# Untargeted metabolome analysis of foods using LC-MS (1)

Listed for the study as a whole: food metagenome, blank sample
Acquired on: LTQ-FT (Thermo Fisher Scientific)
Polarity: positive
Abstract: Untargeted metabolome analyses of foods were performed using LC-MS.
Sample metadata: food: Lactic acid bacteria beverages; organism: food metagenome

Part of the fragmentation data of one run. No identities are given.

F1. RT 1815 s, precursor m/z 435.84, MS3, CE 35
w (≤ 10 %): 129.132, 226.213, 243.273, 260.066, 281.059, 284.135, 321.411, 322.235, 340.921, 381.163, 404.019, 406.178, 409.228
m (10–30 %): 207.090, 318.042, 391.399, 430.208
vs (> 70 %): 384.914

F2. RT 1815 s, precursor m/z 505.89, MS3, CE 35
w (≤ 10 %): 433.953, 436.562, 445.078, 455.738, 457.740, 494.400
m (10–30 %): 440.130, 445.946, 451.813, 472.013, 477.854, 487.946, 490.156
s (30–70 %): 403.611, 493.793
vs (> 70 %): 435.884, 483.934

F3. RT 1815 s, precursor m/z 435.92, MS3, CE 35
w (≤ 10 %): 129.082, 191.036, 207.313, 261.124, 286.275, 309.143, 373.482, 404.472, 410.255, 430.183
m (10–30 %): 278.286, 284.019, 385.844, 391.464, 407.391, 424.465
s (30–70 %): 409.582
vs (> 70 %): 385.003

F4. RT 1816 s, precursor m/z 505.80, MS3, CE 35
w (≤ 10 %): 429.224, 440.588
m (10–30 %): 436.557, 439.542, 451.796, 452.546, 457.663, 461.810, 471.866, 484.649, 490.077
s (30–70 %): 445.973, 477.898, 483.896, 487.953
vs (> 70 %): 403.429, 435.801, 494.044

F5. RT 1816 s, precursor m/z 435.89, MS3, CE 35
w (≤ 10 %): 244.023, 245.791, 278.084, 301.388, 317.776, 391.227, 393.224, 403.645, 409.269, 410.524, 412.402, 423.995
m (10–30 %): 261.116, 372.217, 411.735, 430.071
s (30–70 %): 404.502
vs (> 70 %): 385.029

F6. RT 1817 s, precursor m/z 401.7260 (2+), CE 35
w (≤ 10 %): 281.208, 505.353, 560.377, 603.503, 656.478
m (10–30 %): 392.960
s (30–70 %): 244.147
vs (> 70 %): 299.275, 504.279, 559.359

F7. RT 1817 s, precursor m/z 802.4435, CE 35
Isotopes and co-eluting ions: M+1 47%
w (≤ 10 %): 360.163, 396.325, 407.304, 460.311, 462.352, 531.584, 656.430, 674.399, 762.049, 766.712, 787.339
m (10–30 %): 541.404, 784.417, 785.587
s (30–70 %): 244.111, 603.216
vs (> 70 %): 504.359, 559.381

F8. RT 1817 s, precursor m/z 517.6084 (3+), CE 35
w (≤ 10 %): 403.342, 413.856, 439.556, 451.815, 483.808, 489.653, 614.162, 646.449, 668.382, 677.134, 695.568
m (10–30 %): 445.845, 457.805, 463.748, 499.812, 686.146
s (30–70 %): 435.782
vs (> 70 %): 505.755

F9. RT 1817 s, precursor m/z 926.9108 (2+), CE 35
m (10–30 %): 635.892, 700.350, 868.805, 909.486, 1271.412, 1744.258, 1795.297, 1800.290
s (30–70 %): 781.787, 905.428, 906.297, 1109.450, 1399.640, 1400.607, 1743.328, 1745.100, 1820.014
vs (> 70 %): 1827.139

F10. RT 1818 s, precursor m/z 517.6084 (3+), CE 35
w (≤ 10 %): 451.793, 483.773, 493.728, 640.530, 646.590, 652.928, 668.073, 686.021, 686.668, 695.109
m (10–30 %): 445.889, 457.839, 463.729, 489.879, 499.941, 677.124
s (30–70 %): 435.868
vs (> 70 %): 505.802

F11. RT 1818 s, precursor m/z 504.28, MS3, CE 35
w (≤ 10 %): 358.171, 486.302
vs (> 70 %): 244.113

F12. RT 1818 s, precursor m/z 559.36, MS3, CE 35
w (≤ 10 %): 199.902, 261.247, 263.400, 309.144, 363.390, 396.042, 431.130, 443.788, 462.359
m (10–30 %): 299.377, 444.443, 531.338
s (30–70 %): 281.255, 460.383
vs (> 70 %): 541.416

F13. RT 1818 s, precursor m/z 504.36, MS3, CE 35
w (≤ 10 %): 225.990, 226.980
vs (> 70 %): 244.091

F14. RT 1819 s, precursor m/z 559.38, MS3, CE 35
w (≤ 10 %): 261.013, 264.360, 299.089, 361.452, 402.491, 431.084, 442.988, 444.367, 462.553, 470.471, 524.506, 531.439, 542.538, 557.125
m (10–30 %): 363.361
s (30–70 %): 281.201, 460.277
vs (> 70 %): 541.421

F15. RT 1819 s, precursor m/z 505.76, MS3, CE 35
w (≤ 10 %): 461.795, 468.088, 478.047, 494.562
m (10–30 %): 429.668, 439.711, 457.480, 466.073, 482.393, 488.068, 489.883
s (30–70 %): 445.967, 451.616, 471.928, 493.954
vs (> 70 %): 403.439, 435.678, 483.836

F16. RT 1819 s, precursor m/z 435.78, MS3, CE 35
w (≤ 10 %): 244.125, 354.341, 385.902, 391.370, 397.434
m (10–30 %): 256.308, 302.667, 403.987, 430.338
vs (> 70 %): 384.977

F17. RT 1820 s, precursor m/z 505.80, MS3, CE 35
w (≤ 10 %): 433.544, 447.075, 449.797, 461.621, 488.755
m (10–30 %): 440.134, 445.537, 446.467, 478.359, 487.970, 494.464
s (30–70 %): 457.377, 471.869, 483.828, 489.799, 493.853
vs (> 70 %): 403.468, 435.778

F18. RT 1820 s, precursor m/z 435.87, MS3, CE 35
w (≤ 10 %): 179.224, 255.934, 278.157, 317.732, 404.220, 426.466
m (10–30 %): 269.665, 314.034, 386.868, 391.362, 392.311, 409.221, 410.218, 423.952
s (30–70 %): 244.253, 385.493, 430.002
vs (> 70 %): 384.872

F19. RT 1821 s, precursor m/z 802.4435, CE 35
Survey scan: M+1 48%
w (≤ 10 %): 261.174, 281.098, 407.179, 444.494, 460.423, 462.321, 487.384, 531.595, 541.367, 656.594, 674.254
m (10–30 %): 603.457, 784.475, 785.503
s (30–70 %): 244.128
vs (> 70 %): 504.336, 559.397

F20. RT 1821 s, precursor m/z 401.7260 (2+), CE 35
w (≤ 10 %): 281.290, 282.197, 328.717, 378.365, 392.818, 393.508, 505.333, 603.408
m (10–30 %): 656.494
s (30–70 %): 244.164
vs (> 70 %): 299.222, 504.260, 559.395

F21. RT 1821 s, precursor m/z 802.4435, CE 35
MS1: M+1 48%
w (≤ 10 %): 407.280, 444.158, 460.384, 531.412, 541.313, 542.461, 604.427, 656.507, 674.376, 784.605, 786.561
m (10–30 %): 505.315, 560.404, 603.355, 785.505
s (30–70 %): 244.089, 559.401
vs (> 70 %): 504.292

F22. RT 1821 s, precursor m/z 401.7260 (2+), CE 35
w (≤ 10 %): 245.226, 281.210, 282.103, 378.589, 392.940, 393.583, 541.362, 603.275, 657.528, 674.383
m (10–30 %): 300.220, 505.274, 560.470, 656.454
s (30–70 %): 244.168
vs (> 70 %): 299.209, 504.305, 559.396

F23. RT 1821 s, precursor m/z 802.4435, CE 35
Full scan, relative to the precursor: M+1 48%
w (≤ 10 %): 281.208, 461.390, 603.309, 657.519, 787.575
m (10–30 %): 245.193, 506.337, 542.426, 561.453, 604.434, 675.329, 785.602
s (30–70 %): 244.147, 504.258, 559.391, 786.493
vs (> 70 %): 505.270, 560.400

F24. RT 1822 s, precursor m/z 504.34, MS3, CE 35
w (≤ 10 %): 147.057, 227.101, 358.208, 407.477
vs (> 70 %): 244.117

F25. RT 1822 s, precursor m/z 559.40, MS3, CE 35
w (≤ 10 %): 200.284, 233.036, 261.013, 403.317, 431.367, 462.309, 541.962, 542.596
m (10–30 %): 299.386, 444.281, 531.374
s (30–70 %): 281.241, 460.373
vs (> 70 %): 541.339

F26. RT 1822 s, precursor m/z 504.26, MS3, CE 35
w (≤ 10 %): 227.179, 407.186
vs (> 70 %): 244.122

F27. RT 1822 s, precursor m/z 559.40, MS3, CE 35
w (≤ 10 %): 207.911, 233.074, 260.956, 264.367, 299.235, 309.289, 363.396, 403.359, 431.134, 443.253, 462.469, 542.424
m (10–30 %): 444.447, 531.425
s (30–70 %): 281.183, 460.435
vs (> 70 %): 541.330

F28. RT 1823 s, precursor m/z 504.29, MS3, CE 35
w (≤ 10 %): 227.045, 358.191
vs (> 70 %): 244.149

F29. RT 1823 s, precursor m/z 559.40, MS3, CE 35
w (≤ 10 %): 264.303, 299.373, 346.168, 360.213, 363.246, 430.841, 441.530, 443.318, 490.660, 514.352, 531.466, 542.506
m (10–30 %): 261.154, 444.377
s (30–70 %): 281.356, 460.379
vs (> 70 %): 541.396

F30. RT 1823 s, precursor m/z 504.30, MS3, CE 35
w (≤ 10 %): 227.025, 358.297, 407.270
vs (> 70 %): 244.102

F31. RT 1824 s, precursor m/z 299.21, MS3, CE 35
w (≤ 10 %): 183.084, 200.159, 264.170
m (10–30 %): 182.150, 282.296
vs (> 70 %): 281.287

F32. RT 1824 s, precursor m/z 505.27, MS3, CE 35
w (≤ 10 %): 147.190, 227.136, 228.075, 358.414, 407.392, 488.382
vs (> 70 %): 244.133, 245.209

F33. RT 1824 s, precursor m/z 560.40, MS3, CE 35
w (≤ 10 %): 233.154, 238.171, 261.584, 265.375, 300.076, 444.358, 460.273, 463.481, 543.507
m (10–30 %): 281.143, 282.289, 445.409, 461.373, 532.382
vs (> 70 %): 542.352

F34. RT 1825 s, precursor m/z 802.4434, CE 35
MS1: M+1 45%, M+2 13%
w (≤ 10 %): 299.171, 378.421, 407.311, 444.431, 460.266, 531.392, 656.509, 674.324
m (10–30 %): 541.529, 603.420, 784.634, 785.495
s (30–70 %): 244.136
vs (> 70 %): 504.238, 559.381

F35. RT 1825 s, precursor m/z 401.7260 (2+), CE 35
w (≤ 10 %): 281.251, 378.472, 393.106, 603.389, 674.391
m (10–30 %): 656.461
s (30–70 %): 244.134, 299.223
vs (> 70 %): 504.294, 559.419

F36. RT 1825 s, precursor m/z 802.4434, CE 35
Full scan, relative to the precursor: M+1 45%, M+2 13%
w (≤ 10 %): 245.159, 281.308, 407.249, 460.399, 541.390, 542.400, 604.441, 656.550, 674.314, 784.681, 786.594
m (10–30 %): 505.333, 560.458, 603.421, 785.495
s (30–70 %): 244.178
vs (> 70 %): 504.234, 559.410

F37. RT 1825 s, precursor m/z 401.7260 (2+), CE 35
w (≤ 10 %): 147.046, 200.115, 245.129, 281.223, 300.322, 378.340, 603.361, 657.497, 674.258
m (10–30 %): 393.104, 505.271, 560.460, 656.440
s (30–70 %): 244.184
vs (> 70 %): 299.226, 504.281, 559.380

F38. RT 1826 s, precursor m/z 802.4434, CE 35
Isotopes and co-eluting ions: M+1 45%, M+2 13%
w (≤ 10 %): 260.809, 461.341, 543.336
m (10–30 %): 245.137, 506.217, 542.456, 561.408, 604.363, 657.450, 675.328, 785.506, 787.576
s (30–70 %): 244.130, 559.447, 786.518
vs (> 70 %): 504.250, 505.264, 560.387

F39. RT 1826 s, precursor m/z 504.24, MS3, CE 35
w (≤ 10 %): 227.185, 407.286
vs (> 70 %): 244.131

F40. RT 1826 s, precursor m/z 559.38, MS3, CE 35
w (≤ 10 %): 233.148, 260.606, 261.270, 264.147, 282.288, 299.232, 344.273, 363.399, 431.178, 462.212, 531.449, 542.447
m (10–30 %): 444.276
s (30–70 %): 281.294, 460.330
vs (> 70 %): 541.461

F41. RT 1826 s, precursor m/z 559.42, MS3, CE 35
w (≤ 10 %): 233.263, 260.981, 264.251, 299.362, 431.225, 462.539, 488.550, 524.476, 531.520, 542.287
m (10–30 %): 281.214, 444.327
s (30–70 %): 460.370
vs (> 70 %): 541.373

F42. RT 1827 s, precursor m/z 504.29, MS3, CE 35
w (≤ 10 %): 226.982, 358.100
vs (> 70 %): 244.193

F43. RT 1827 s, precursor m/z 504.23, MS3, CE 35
w (≤ 10 %): 146.885, 227.200, 358.208
vs (> 70 %): 244.120

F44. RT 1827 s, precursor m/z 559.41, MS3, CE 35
w (≤ 10 %): 140.818, 207.862, 237.872, 264.195, 299.420, 399.343, 403.185, 427.562, 490.343, 516.487, 531.844
m (10–30 %): 431.184, 462.239, 542.266
s (30–70 %): 281.187, 444.310
vs (> 70 %): 460.342, 541.329

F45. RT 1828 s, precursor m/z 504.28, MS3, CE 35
w (≤ 10 %): 227.124, 358.118
vs (> 70 %): 244.207

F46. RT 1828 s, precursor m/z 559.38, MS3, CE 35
w (≤ 10 %): 261.181, 264.217, 299.194, 332.486, 363.421, 431.191, 443.292, 462.448, 531.344, 542.421
m (10–30 %): 444.410
s (30–70 %): 281.182, 460.398
vs (> 70 %): 541.362

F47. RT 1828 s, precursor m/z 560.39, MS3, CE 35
w (≤ 10 %): 234.398, 261.214, 262.239, 281.336, 299.430, 300.499, 360.255, 431.273, 460.260, 491.800, 525.840, 532.632, 543.312
m (10–30 %): 265.340, 282.240, 445.340
s (30–70 %): 461.422
vs (> 70 %): 542.447

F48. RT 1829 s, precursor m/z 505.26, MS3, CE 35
w (≤ 10 %): 227.232
m (10–30 %): 147.125
s (30–70 %): 245.120
vs (> 70 %): 244.159

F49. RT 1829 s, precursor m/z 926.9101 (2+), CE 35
m (10–30 %): 701.302, 900.689, 1108.517, 1203.667, 1765.372, 1797.759, 1809.435, 1823.578
s (30–70 %): 1068.273, 1707.128, 1729.784, 1810.160, 1816.119, 1833.714, 1837.693, 1848.697
vs (> 70 %): 848.976, 1830.293

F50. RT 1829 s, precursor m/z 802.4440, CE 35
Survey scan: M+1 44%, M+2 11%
w (≤ 10 %): 245.279, 281.219, 460.396, 531.490, 541.374, 542.444, 604.474, 656.457, 674.421, 784.462, 786.671
m (10–30 %): 505.317, 560.433, 603.339, 785.498
s (30–70 %): 244.148, 559.352
vs (> 70 %): 504.265

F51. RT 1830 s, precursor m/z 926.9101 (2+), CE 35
w (≤ 10 %): 635.718
m (10–30 %): 291.973, 554.775, 657.296, 700.184, 722.643, 823.984, 868.204, 879.887, 881.935, 948.312, 1854.066
s (30–70 %): 781.189, 1108.436, 1270.362, 1561.579
vs (> 70 %): 905.374, 1399.498

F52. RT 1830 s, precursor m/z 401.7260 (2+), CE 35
w (≤ 10 %): 147.003, 245.122, 281.349, 300.305, 328.822, 469.227, 470.309, 541.262, 603.588, 657.525
m (10–30 %): 392.994, 505.360, 560.507, 656.451
s (30–70 %): 244.139
vs (> 70 %): 299.222, 504.286, 559.329

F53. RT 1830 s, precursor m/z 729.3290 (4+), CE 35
w (≤ 10 %): 689.137, 692.172, 704.547, 1864.354, 1923.698, 1928.895, 1953.328, 1956.440, 1960.583, 1961.809
m (10–30 %): 684.319, 1932.720, 1954.016, 1968.735, 1980.318, 1998.453
vs (> 70 %): 708.683, 716.206

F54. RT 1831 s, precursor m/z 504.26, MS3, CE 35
w (≤ 10 %): 146.911, 227.105
vs (> 70 %): 244.134

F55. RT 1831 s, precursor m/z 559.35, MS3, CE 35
w (≤ 10 %): 199.828, 205.166, 233.225, 235.252, 444.476, 524.113
m (10–30 %): 281.385, 360.031, 516.193
s (30–70 %): 460.355, 542.500
vs (> 70 %): 541.339

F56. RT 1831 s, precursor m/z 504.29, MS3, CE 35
w (≤ 10 %): 147.125, 227.199
vs (> 70 %): 244.192

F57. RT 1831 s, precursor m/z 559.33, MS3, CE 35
w (≤ 10 %): 261.140, 264.231, 299.352, 360.036, 363.144, 431.243, 443.377, 490.389, 516.529, 531.411, 542.466
m (10–30 %): 281.220, 444.369
s (30–70 %): 460.326
vs (> 70 %): 541.460

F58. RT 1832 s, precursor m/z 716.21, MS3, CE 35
m (10–30 %): 450.012, 663.524, 665.785, 667.425, 668.954, 686.050, 694.250, 699.940, 700.726, 703.725
s (30–70 %): 669.921, 674.382, 692.541, 705.031
vs (> 70 %): 672.456, 679.108, 702.921, 707.261

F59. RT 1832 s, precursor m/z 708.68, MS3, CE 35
m (10–30 %): 449.236, 610.699, 635.665, 641.767, 651.562, 692.929
s (30–70 %): 451.401, 572.303, 616.373, 646.266, 666.700, 676.086, 697.943, 699.391
vs (> 70 %): 650.488, 671.096, 671.761, 700.043

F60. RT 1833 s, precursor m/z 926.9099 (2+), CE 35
m (10–30 %): 819.372, 900.064, 1156.732, 1270.413, 1785.646, 1789.666, 1814.001, 1820.073, 1822.596, 1831.676, 1848.938, 1852.376
s (30–70 %): 840.499, 1043.572, 1206.304, 1841.058
vs (> 70 %): 908.564, 1811.170

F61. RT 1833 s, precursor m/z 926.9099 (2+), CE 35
m (10–30 %): 291.877, 656.769, 682.513, 772.689, 800.975, 845.749, 947.996, 1270.478, 1400.306, 1827.396, 1834.591, 1844.036, 1845.957
s (30–70 %): 700.132, 781.345, 905.612, 1108.344
vs (> 70 %): 1399.519

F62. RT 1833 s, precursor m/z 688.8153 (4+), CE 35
w (≤ 10 %): 626.799
m (10–30 %): 643.094, 647.325, 647.978, 652.049, 673.672, 829.082, 834.792, 862.693, 863.359, 875.124, 1993.378, 1995.818
s (30–70 %): 680.246, 768.957, 835.528, 1988.838
vs (> 70 %): 869.071

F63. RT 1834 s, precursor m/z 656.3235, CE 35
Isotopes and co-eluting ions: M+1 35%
w (≤ 10 %): 340.166, 455.296, 496.361, 569.396, 621.324, 638.490, 643.727
m (10–30 %): 411.214, 472.370, 506.371, 639.339
vs (> 70 %): 524.319

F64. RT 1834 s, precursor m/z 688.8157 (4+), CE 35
m (10–30 %): 769.657, 828.957, 1955.180, 1991.081, 1992.722
s (30–70 %): 647.532, 651.978, 768.954, 834.952, 835.716, 862.849, 868.677, 869.349, 1923.391, 1978.569, 1998.080, 1999.708
vs (> 70 %): 680.391

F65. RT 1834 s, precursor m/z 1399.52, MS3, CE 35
s (30–70 %): 645.199, 978.961
vs (> 70 %): 378.900, 419.990

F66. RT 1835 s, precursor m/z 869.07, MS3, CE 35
m (10–30 %): 452.507, 741.109, 783.486, 784.753, 788.545, 789.580, 791.635, 847.145, 848.308
s (30–70 %): 762.868, 769.174, 819.571, 834.868, 841.966, 851.662, 857.127
vs (> 70 %): 451.468, 850.814

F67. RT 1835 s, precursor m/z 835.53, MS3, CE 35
m (10–30 %): 749.920, 764.015, 797.965, 800.649, 820.767
s (30–70 %): 451.204, 674.448, 714.154, 719.860, 754.641, 779.982, 785.833, 786.582, 793.983, 797.076, 815.147, 823.854
vs (> 70 %): 823.174

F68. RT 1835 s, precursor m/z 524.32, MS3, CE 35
w (≤ 10 %): 298.576, 330.447, 340.218, 363.052, 409.408, 411.407, 419.694, 427.292, 478.506, 480.587, 488.442, 494.460
m (10–30 %): 324.340, 393.251, 437.283, 496.222
vs (> 70 %): 506.370

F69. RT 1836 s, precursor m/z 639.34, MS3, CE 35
w (≤ 10 %): 212.190, 324.263
m (10–30 %): 299.957, 409.635, 413.439, 437.306, 498.282, 524.490, 542.355
s (30–70 %): 178.676, 311.762, 455.414, 506.482, 534.538, 552.401, 576.312, 611.257
vs (> 70 %): 621.387

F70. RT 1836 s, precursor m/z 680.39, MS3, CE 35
w (≤ 10 %): 268.747, 295.412, 452.319
m (10–30 %): 233.282, 367.233, 603.468, 612.536, 647.740, 666.598
s (30–70 %): 451.640, 580.258, 601.084, 611.373, 620.050
vs (> 70 %): 615.603, 638.820, 671.896

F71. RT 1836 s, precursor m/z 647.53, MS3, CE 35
w (≤ 10 %): 371.189, 451.181, 531.324, 533.993, 566.166, 606.117, 631.789
m (10–30 %): 491.441, 593.281, 597.706, 634.964, 638.476
s (30–70 %): 622.420
vs (> 70 %): 636.546

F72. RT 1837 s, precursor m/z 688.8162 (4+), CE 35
m (10–30 %): 768.615, 863.559, 874.723, 1948.610, 1972.247, 1977.728, 1991.479
s (30–70 %): 647.383, 652.000, 680.173, 769.285, 829.253, 862.802, 869.463, 1918.143, 1957.692
vs (> 70 %): 835.453, 868.763

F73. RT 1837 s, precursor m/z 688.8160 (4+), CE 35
m (10–30 %): 673.618, 768.764, 769.481, 829.130, 863.625, 868.498, 1923.919, 1954.023, 1986.951, 1995.275, 1996.525
s (30–70 %): 647.538, 651.956, 680.412, 862.775, 1959.067
vs (> 70 %): 835.241, 869.197

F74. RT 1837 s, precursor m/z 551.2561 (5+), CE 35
w (≤ 10 %): 518.087, 534.979, 539.998, 542.078, 544.357, 626.713, 653.941, 1907.898, 1930.981, 1957.072, 1967.407, 1980.852, 1984.823, 1989.842
m (10–30 %): 539.103, 647.474, 1941.148
vs (> 70 %): 651.956
